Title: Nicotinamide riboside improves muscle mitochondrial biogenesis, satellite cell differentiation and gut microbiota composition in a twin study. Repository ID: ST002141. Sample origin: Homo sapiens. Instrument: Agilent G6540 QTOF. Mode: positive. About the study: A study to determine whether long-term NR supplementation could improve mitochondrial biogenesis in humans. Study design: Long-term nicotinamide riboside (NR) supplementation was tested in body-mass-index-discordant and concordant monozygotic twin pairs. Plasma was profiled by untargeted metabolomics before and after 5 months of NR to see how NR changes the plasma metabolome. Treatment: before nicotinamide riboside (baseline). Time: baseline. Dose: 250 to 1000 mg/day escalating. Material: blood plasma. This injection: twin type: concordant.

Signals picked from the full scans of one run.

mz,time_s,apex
338.342,212,3.6e4
173.092,212,1.3e4
114.893,213,9.5e3
922.010,213,3.7e3
112.896,214,2.1e4
79.990,214,3.7e3
187.072,214,3.6e3
146.118,216,3.4e4
394.353,216,3.9e3
382.379,218,5.9e3
438.379,218,3.8e3
262.165,226,4.8e3
144.102,231,3.1e6
287.197,231,7.0e4
182.058,231,1.2e4
202.156,231,9.5e3
338.342,238,3.8e3
59.073,243,1.2e4
58.065,243,6.9e3
118.086,244,1.8e6
235.166,244,4.0e4
156.042,245,1.1e4
162.124,245,8.8e3
176.140,245,6.3e3
130.086,246,1.1e5
84.080,246,3.7e3
152.071,250,1.9e4
146.093,250,5.3e3
166.087,254,3.2e5
120.081,254,4.8e4
132.102,259,4.9e5
86.096,259,8.0e4
186.113,259,7.3e3
205.098,261,3.8e5
188.071,261,1.0e5
243.053,261,1.6e4
159.092,261,1.0e4
146.060,261,6.0e3
209.092,262,1.5e4
144.102,266,3.9e4
121.051,266,7.3e3
229.155,267,2.0e4
144.982,269,4.9e3
148.097,270,1.1e4
148.096,270,9.2e3
138.055,272,1.0e5
132.102,273,3.3e5
86.096,273,6.3e4
838.835,283,5.7e3
906.822,283,4.8e3
226.952,283,9.0e4
90.977,283,7.5e4
158.964,283,3.3e4
362.926,283,1.8e4
430.913,283,1.5e4
294.939,283,1.3e4
498.900,283,1.1e4
702.860,284,6.9e3
634.874,284,6.8e3
770.848,284,5.9e3
105.042,284,4.3e3
566.887,285,8.4e3
64.016,286,3.0e4
1110.783,286,3.9e3
974.810,287,4.7e3
1178.770,287,3.9e3
1246.758,288,3.5e3
1042.797,289,4.4e3
160.097,294,5.8e4
182.079,294,1.5e4
118.086,307,1.7e5
72.081,307,4.3e4
162.112,308,3.1e6
323.217,308,3.7e3
116.071,308,5.0e5
160.034,308,1.6e4
184.094,308,1.5e4
70.065,309,4.9e4
138.052,309,8.4e3
195.122,314,4.1e3
229.155,314,1.3e4
182.081,320,8.2e4
204.061,320,2.5e4
165.055,320,8.2e3
136.075,320,6.4e3
220.037,320,5.8e3
226.045,320,4.2e3
360.323,324,7.5e3
144.102,325,3.7e3
383.116,326,9.3e4
122.081,328,7.9e4
173.092,330,9.7e4
195.074,330,2.9e4
145.097,330,8.8e3
375.136,330,6.0e3
123.085,330,4.0e3
203.053,331,2.8e5
198.097,331,8.0e3
219.027,332,2.1e4
134.081,335,5.0e3
169.986,335,4.3e3
126.022,336,7.2e3
194.118,336,5.6e3
104.071,336,7.1e3
224.128,340,9.5e3
162.112,340,7.8e3
226.951,341,4.3e3
122.081,342,1.2e5
104.071,342,8.8e3
123.085,345,6.0e3
203.140,346,3.7e3
132.077,347,2.6e5
263.146,347,8.0e3
154.059,347,4.2e3
247.140,349,3.5e3
132.067,351,9.0e4
90.055,351,6.2e4
189.124,352,4.6e3
280.140,352,1.4e4
217.130,352,6.1e3
129.066,354,2.0e5
83.060,354,8.3e3
118.061,355,1.4e4
261.145,357,3.9e3
102.055,359,5.8e3
120.066,360,6.5e4
74.060,360,9.8e3
344.134,360,3.7e3
175.108,361,7.0e3
134.081,365,4.8e3
122.081,366,5.1e4
76.039,366,8.9e3
269.125,370,8.2e3
166.053,376,6.2e4
188.036,376,3.8e3
247.129,377,5.3e3
147.076,379,1.3e4
130.050,379,4.0e3
182.093,379,7.0e3
106.050,382,8.9e3
604.120,384,3.8e3
258.111,385,4.1e5
133.061,385,8.7e3
293.099,386,3.0e5
347.017,386,4.4e4
693.025,386,1.5e4
1038.027,386,1.1e4
160.061,386,7.7e3
1037.024,386,6.4e3
346.010,387,1.8e4
692.019,387,1.2e4
147.113,387,1.0e4
691.019,388,3.9e3
315.080,388,1.3e4
124.087,389,5.1e3
170.093,390,6.7e4
368.999,391,4.0e3
176.103,393,1.8e5
148.061,393,1.6e5
159.076,393,4.3e4
130.050,393,1.3e4
494.069,393,7.5e3
493.062,393,6.8e3
102.055,393,3.8e3
522.113,393,3.6e3
203.150,395,2.3e4
196.061,396,6.6e3
168.077,397,1.9e4
217.082,404,7.7e4
455.138,404,1.2e4
239.064,404,8.6e3
189.087,404,5.3e3
563.091,404,4.1e3
175.144,412,6.6e3
189.160,417,1.1e4
156.077,419,1.9e5
110.071,419,1.0e4
161.129,419,2.8e4
189.135,421,4.2e3
170.092,424,8.1e3
175.119,429,1.6e5
147.113,438,1.3e5
130.086,438,1.7e4
133.097,441,4.3e4
116.071,441,1.1e4
115.087,441,4.9e3
151.035,456,7.8e3
349.017,461,7.0e3
293.098,477,1.6e4
167.013,489,9.7e3
214.918,489,4.6e3
125.986,489,8.7e3
255.945,489,6.8e3
391.284,630,7.0e3
195.123,635,5.2e3
663.454,642,7.0e3
604.384,668,3.8e3
